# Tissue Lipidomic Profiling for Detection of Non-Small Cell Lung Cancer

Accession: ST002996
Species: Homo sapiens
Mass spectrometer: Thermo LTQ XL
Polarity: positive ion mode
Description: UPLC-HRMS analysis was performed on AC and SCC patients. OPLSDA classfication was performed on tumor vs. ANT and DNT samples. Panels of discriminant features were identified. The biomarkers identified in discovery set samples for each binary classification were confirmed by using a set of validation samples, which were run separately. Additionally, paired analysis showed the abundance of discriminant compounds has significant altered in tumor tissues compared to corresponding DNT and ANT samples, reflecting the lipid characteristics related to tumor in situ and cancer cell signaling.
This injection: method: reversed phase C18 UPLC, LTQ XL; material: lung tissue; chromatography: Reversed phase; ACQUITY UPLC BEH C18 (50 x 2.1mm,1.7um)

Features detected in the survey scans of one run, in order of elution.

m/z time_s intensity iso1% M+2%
369.355 388 1.6e4 - -
785.601 388 1.3e4 - -
816.593 388 1.2e4 - -
885.553 388 1.1e4 - -
882.602 388 8.7e3 66 -
782.353 388 7.8e3 144 -
782.365 388 7.7e3 148 -
783.741 388 7.7e3 - -
566.552 388 7.6e3 - -
783.695 388 6.5e3 - -
782.721 388 6.1e3 61 -
898.539 388 6.0e3 - -
782.813 388 5.6e3 76 -
785.126 388 4.8e3 - -
783.723 388 4.3e3 - -
783.752 388 4.3e3 - -
694.547 388 4.2e3 - -
720.552 391 9.4e3 - -
703.581 391 6.9e3 - -
782.687 391 6.7e3 - -
715.584 394 5.3e4 7 -
877.587 394 1.1e4 - -
716.583 394 9.0e3 - -
858.625 396 4.3e3 - -
768.538 396 4.0e3 - -
1227.774 399 3.4e4 - -
788.551 399 2.0e4 29 40
429.377 399 1.2e4 - -
740.563 399 6.5e3 53 -
734.586 399 6.3e3 - -
928.595 399 5.9e3 44 -
1229.769 399 5.0e3 - -
795.598 399 4.8e3 40 -
928.616 399 4.6e3 - -
1229.794 399 4.5e3 - -
810.536 402 2.3e4 31 -
835.542 402 2.2e4 41 7
766.583 402 1.5e4 39 -
445.371 402 7.4e3 28 -
810.552 402 6.7e3 52 -
636.500 402 6.2e3 - -
719.612 402 5.2e3 - -
822.611 405 5.0e4 27 -
575.510 405 3.2e4 23 -
756.538 405 1.5e4 45 11
756.635 405 4.9e3 55 -
773.555 405 4.4e3 - -
601.525 407 2.0e4 28 -
861.555 407 7.2e3 39 -
756.512 407 4.4e3 - -
848.624 413 2.5e4 37 9
820.589 413 6.8e3 64 -
201.648 413 6.8e3 - -
849.638 413 6.1e3 - -
807.535 413 6.0e3 59 27
201.898 413 5.7e3 - -
805.584 413 5.2e3 - -
807.495 413 5.2e3 63 -
764.566 415 5.5e4 23 -
806.611 415 3.0e4 48 54
806.546 415 2.9e4 59 19
806.625 415 2.3e4 46 69
806.658 415 1.2e4 44 36
810.616 415 7.7e3 38 -
806.501 415 7.4e3 72 44
828.556 415 6.9e3 48 -
806.459 415 6.1e3 55 31
806.417 415 5.5e3 52 -
201.773 415 5.4e3 - -
806.389 415 4.1e3 105 -
744.602 415 4.1e3 - -
722.520 418 2.5e4 26 -
718.589 418 6.1e3 - -
832.626 418 5.9e3 - -
726.514 418 5.2e3 - -
806.711 418 4.8e3 - -
765.555 421 2.1e4 - -
714.548 421 4.9e3 - -
786.538 424 3.6e4 26 -
691.583 424 3.3e4 - -
392.291 424 1.7e4 - -
195.125 424 1.3e4 - -
742.580 424 7.6e3 38 -
328.288 424 7.2e3 - -
225.151 424 6.6e3 - -
218.141 424 6.1e3 - -
832.563 424 5.9e3 - -
242.178 424 4.9e3 - -
675.681 424 4.7e3 - -
1024.693 426 4.6e4 36 12
492.482 426 3.8e4 - -
227.167 426 1.7e4 - -
794.576 426 1.2e4 42 -
791.568 426 9.4e3 - -
228.198 426 7.9e3 - -
818.611 426 7.5e3 - -
884.620 426 5.8e3 52 -
280.166 426 5.7e3 - -
209.156 426 5.3e3 - -
168.125 426 4.9e3 - -
